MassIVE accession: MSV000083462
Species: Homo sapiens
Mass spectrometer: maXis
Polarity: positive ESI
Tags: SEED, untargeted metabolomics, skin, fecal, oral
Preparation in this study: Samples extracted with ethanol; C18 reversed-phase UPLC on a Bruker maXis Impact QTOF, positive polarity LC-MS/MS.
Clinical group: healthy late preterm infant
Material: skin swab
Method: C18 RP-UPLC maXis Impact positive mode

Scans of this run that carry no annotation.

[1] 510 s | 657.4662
Very strong (above 70% of base peak): 657.467
Weak (below 10%): 337.114 339.113 654.389 655.357 655.448

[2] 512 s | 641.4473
Very strong (above 70% of base peak): 641.447
Medium (10-30%): 325.205 337.111
Weak (below 10%): 305.162 326.207 338.113 638.422 639.374 639.425

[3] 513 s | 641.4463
Very strong (above 70% of base peak): 641.446
Medium (10-30%): 325.204
Weak (below 10%): 175.135 305.161 326.206 337.109 338.111 638.421 638.931 639.342 639.389 639.439 639.900

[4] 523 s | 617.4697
Very strong (above 70% of base peak): 540.015 617.471
Strong (30-70%): 478.000 558.025
Medium (10-30%): 393.977 415.980 455.993 476.003
Weak (below 10%): 115.076 204.977 269.938 287.955 289.950 311.954 317.181 331.960 332.957 337.111 349.970 351.969 352.948 353.964 354.939 373.967 395.975 413.986 433.997 457.990 478.983 496.003 541.016 559.026 614.461 615.433

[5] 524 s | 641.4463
Very strong (above 70% of base peak): 641.449
Strong (30-70%): 325.204 337.110
Medium (10-30%): 639.441
Weak (below 10%): 305.160 326.208 638.432 639.934

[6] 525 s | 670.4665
Very strong (above 70% of base peak): 670.467
Weak (below 10%): 117.093 186.130 325.194 325.219 365.143 366.149 447.298 667.410 667.487 667.523 668.412 668.530

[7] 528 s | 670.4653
Very strong (above 70% of base peak): 670.467
Weak (below 10%): 115.077 117.092 157.107 175.136 233.183 325.202 331.215 365.140 387.244 389.261 390.261 407.208 447.298 505.345 506.348 563.383 667.443 667.516 668.390 668.458 668.519

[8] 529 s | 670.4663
Very strong (above 70% of base peak): 670.465
Weak (below 10%): 115.076 117.091 175.133 325.207 365.144 389.261 407.209 505.327 563.395 617.322 621.435 667.410 667.518 667.899 668.439

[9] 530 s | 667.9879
Very strong (above 70% of base peak): 365.141 505.341
Strong (30-70%): 115.079 117.093 157.104 325.203 337.108 389.258 621.429 664.483 665.395 665.448 665.495
Medium (10-30%): 407.204

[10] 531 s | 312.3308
Very strong (above 70% of base peak): 312.331
Strong (30-70%): 149.062
Medium (10-30%): 105.036
Weak (below 10%): 88.079 150.067 310.313

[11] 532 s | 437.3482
Very strong (above 70% of base peak): 437.349
Weak (below 10%): 121.102 135.120 145.101 173.134 401.327 419.341 420.346

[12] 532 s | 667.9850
Very strong (above 70% of base peak): 365.143 665.490
Strong (30-70%): 115.077 325.207 366.146 371.242 459.335 664.474 665.430
Medium (10-30%): 337.111 355.285 666.447

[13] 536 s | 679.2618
Very strong (above 70% of base peak): 365.141
Strong (30-70%): 337.110
Medium (10-30%): 366.145
Weak (below 10%): 108.087 115.078 117.093 175.137 243.104 338.114 339.118 367.148 677.449

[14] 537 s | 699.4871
Very strong (above 70% of base peak): 699.487
Weak (below 10%): 117.095 175.137 186.126 233.179 282.282 337.111 349.189 459.331 505.344 563.387 662.651 680.678 696.466 697.461 697.508

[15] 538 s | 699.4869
Very strong (above 70% of base peak): 699.485
Weak (below 10%): 115.077 117.092 118.096 157.104 175.134 261.110 282.288 331.208 337.107 349.189 355.286 389.263 447.303 448.287 459.336 505.344 621.432 680.662 697.471 697.967

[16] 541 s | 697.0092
Very strong (above 70% of base peak): 389.258
Strong (30-70%): 117.090 157.107 175.135 186.128 282.284 313.204 387.237 390.262 447.295 505.349 506.347 563.388 621.443 679.464 680.666 693.464 695.475
Medium (10-30%): 337.106 365.139 564.383

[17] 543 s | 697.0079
Very strong (above 70% of base peak): 384.331
Strong (30-70%): 401.359
Medium (10-30%): 355.307 505.339 665.609
Weak (below 10%): 105.070 117.091 175.136 186.124 215.147 233.180 337.111 385.335 389.260 402.361 447.301 561.359 621.422 679.456 680.665

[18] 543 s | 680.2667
Very strong (above 70% of base peak): 365.141
Strong (30-70%): 337.109
Medium (10-30%): 366.145
Weak (below 10%): 87.047 99.082 108.089 115.078 117.095 137.110 157.125 175.136 233.178 338.112 367.149 677.455 677.951 678.449

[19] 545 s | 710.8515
Very strong (above 70% of base peak): 365.141
Strong (30-70%): 366.148
Medium (10-30%): 117.094 707.504 708.502
Weak (below 10%): 99.081 108.090 115.074 157.125 175.137 233.178 313.207 337.106 367.144 389.258 447.293 505.336 563.384 679.464 680.471 692.660

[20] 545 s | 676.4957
Very strong (above 70% of base peak): 365.141
Strong (30-70%): 337.109
Medium (10-30%): 366.144
Weak (below 10%): 87.047 99.084 108.087 115.075 117.094 137.109 157.127 175.140 195.150 233.181 243.103 338.112 367.146 381.387 645.638 673.447 673.515 674.491

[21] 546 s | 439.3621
Very strong (above 70% of base peak): 439.365
Weak (below 10%): 107.087 109.102 121.104 123.117 133.102 135.118 137.097 137.135 145.105 147.120 149.100 149.133 151.148 161.133 163.113 173.134 175.146 177.128 179.148 187.152 189.166 193.160 205.166 205.197 207.176 215.179 233.151 233.189 261.194 269.230 283.204 287.240 301.219 421.353

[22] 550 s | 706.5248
Very strong (above 70% of base peak): 365.141
Medium (10-30%): 108.088 117.091 157.125 175.135 366.143
Weak (below 10%): 87.044 99.082 115.078 118.097 137.108 166.130 173.119 233.178 291.215 309.228 337.111 367.150 367.273 385.335 651.345 702.966 703.468 703.541 703.636 704.546 704.651

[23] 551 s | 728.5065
Very strong (above 70% of base peak): 728.507
Weak (below 10%): 99.084 117.092 175.134 186.126 337.109 389.254 447.302 505.343 563.389 621.423 622.424 679.470 724.973 725.419 725.506 725.838 726.178 726.500 726.855

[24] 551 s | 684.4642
Very strong (above 70% of base peak): 684.462
Strong (30-70%): 381.387
Medium (10-30%): 366.141 367.148 645.635 646.640 680.950
Weak (below 10%): 337.106 338.111 339.113 364.365 365.137 382.395 661.467 661.948 681.446 681.539 682.403

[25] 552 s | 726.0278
Very strong (above 70% of base peak): 117.092 447.299 563.387 723.409 724.476
Strong (30-70%): 175.135 186.124 233.185 313.206 331.212 337.109 389.257 505.341 506.348 621.427 679.463 723.570 723.614 724.406
Medium (10-30%): 157.129 387.236 448.306 622.447

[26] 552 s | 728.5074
Very strong (above 70% of base peak): 728.507
Weak (below 10%): 117.092 175.134 186.126 233.175 313.204 337.109 389.256 447.297 505.343 563.390 621.432 679.463 725.504 725.839 726.176 726.516 726.843

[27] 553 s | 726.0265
Very strong (above 70% of base peak): 337.107 389.251 447.295 563.386 723.412 724.467
Strong (30-70%): 117.093 157.103 157.123 175.134 186.127 448.309 505.342 621.419 622.431 679.468 724.401
Medium (10-30%): 215.150 233.178 248.168 331.214 338.116 438.293 506.344 561.358 564.385 723.530 723.606

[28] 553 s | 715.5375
Very strong (above 70% of base peak): 389.255 447.300
Strong (30-70%): 117.094 175.135 313.202 505.341 563.383 621.429 679.466
Medium (10-30%): 115.076 118.096 157.107 186.124 233.179 331.213 371.243 390.257 429.289 445.285 448.304 487.337 496.334 503.325 506.343 564.388 619.416 622.433 680.465
Weak (below 10%): 197.115 255.161 291.223 380.250 387.239 561.365 661.461 677.455

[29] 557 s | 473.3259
Very strong (above 70% of base peak): 361.197
Strong (30-70%): 305.132
Medium (10-30%): 249.070 306.136 362.201 417.259
Weak (below 10%): 251.051 307.113 337.109 363.184 418.263 473.326

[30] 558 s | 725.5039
Very strong (above 70% of base peak): 723.407 725.502
Medium (10-30%): 115.078 117.094 175.134 337.110 563.380
Weak (below 10%): 157.105 365.139 371.248 389.266 447.296 505.343 667.337 668.342 679.463

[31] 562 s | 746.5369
Very strong (above 70% of base peak): 117.094 447.298 505.340 563.384 621.425
Strong (30-70%): 175.134 186.126 233.177 313.203 331.213 389.254 448.302 679.470 737.513
Medium (10-30%): 99.083 115.076 157.106 157.124 255.161 371.245 390.261 503.332 506.346 561.369 564.389 619.409 622.429 677.454 680.470 738.518
Weak (below 10%): 81.033 108.087 176.140 429.287 445.283 744.860

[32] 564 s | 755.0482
Very strong (above 70% of base peak): 117.094 505.341
Strong (30-70%): 175.133 186.129 233.179 313.203 331.209 337.112 371.244 389.252 390.260 447.296 448.300 506.342 563.376 621.422 679.469 737.515 751.519 752.527
Medium (10-30%): 99.083 244.173 255.172 561.367 677.459 752.457

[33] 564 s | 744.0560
Very strong (above 70% of base peak): 117.092 175.135 389.256 447.298 563.382 621.427
Strong (30-70%): 186.125 233.177 313.201 331.213 505.341 679.470 737.511
Medium (10-30%): 81.033 87.046 99.082 115.077 157.105 157.123 215.149 255.160 291.220 371.246 387.242 390.261 448.301 503.326 506.343 545.375 561.368 564.389 619.408 622.430 680.469 735.494 738.518

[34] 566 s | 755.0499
Very strong (above 70% of base peak): 186.125 389.259 505.334 563.378
Strong (30-70%): 117.092 157.103 157.125 175.135 233.179 447.292 503.331 506.350 621.425 622.439 679.470 680.469 737.512
Medium (10-30%): 115.076 337.105 445.285 738.520 752.524

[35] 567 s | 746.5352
Very strong (above 70% of base peak): 389.255 447.298 505.341 563.382
Strong (30-70%): 115.077 117.092 157.107 175.134 233.178 313.202 331.211 445.284 621.422 679.470 737.509
Medium (10-30%): 99.082 186.126 255.159 329.196 371.246 387.238 390.261 429.282 448.305 487.328 503.324 506.349 561.366 564.387 619.412 622.428 677.458 680.470 735.496 738.514 744.849

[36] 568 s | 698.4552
Very strong (above 70% of base peak): 698.460
Medium (10-30%): 282.282
Weak (below 10%): 264.270 300.294 384.336 675.458 680.658 681.668 695.478

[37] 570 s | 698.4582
Very strong (above 70% of base peak): 698.459
Medium (10-30%): 384.334 675.952
Weak (below 10%): 87.046 264.266 282.282 337.098 401.364 675.450 680.666 681.670

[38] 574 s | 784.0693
Very strong (above 70% of base peak): 447.296 505.338 621.429 725.840
Strong (30-70%): 115.077 117.092 157.106 175.132 186.128 215.148 233.180 337.110 389.255 448.299 563.381 679.482 737.506
Medium (10-30%): 87.045 157.127 331.220 506.337 698.956 725.506

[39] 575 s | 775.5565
Very strong (above 70% of base peak): 117.093 389.256 447.298 505.339 563.382
Strong (30-70%): 115.077 157.105 175.134 233.177 331.212 621.425 679.468 737.507
Medium (10-30%): 87.046 99.082 157.125 186.125 215.148 291.221 313.198 371.246 387.239 390.259 445.280 448.303 487.328 503.322 506.346 545.371 561.373 564.387 622.429 677.455 680.471 738.514
Weak (below 10%): 108.088

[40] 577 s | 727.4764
Very strong (above 70% of base peak): 727.478
Strong (30-70%): 725.837
Medium (10-30%): 725.500
Weak (below 10%): 87.047 99.085 108.087 117.094 137.107 157.123 233.179 337.113 447.307 487.344 704.486 704.969
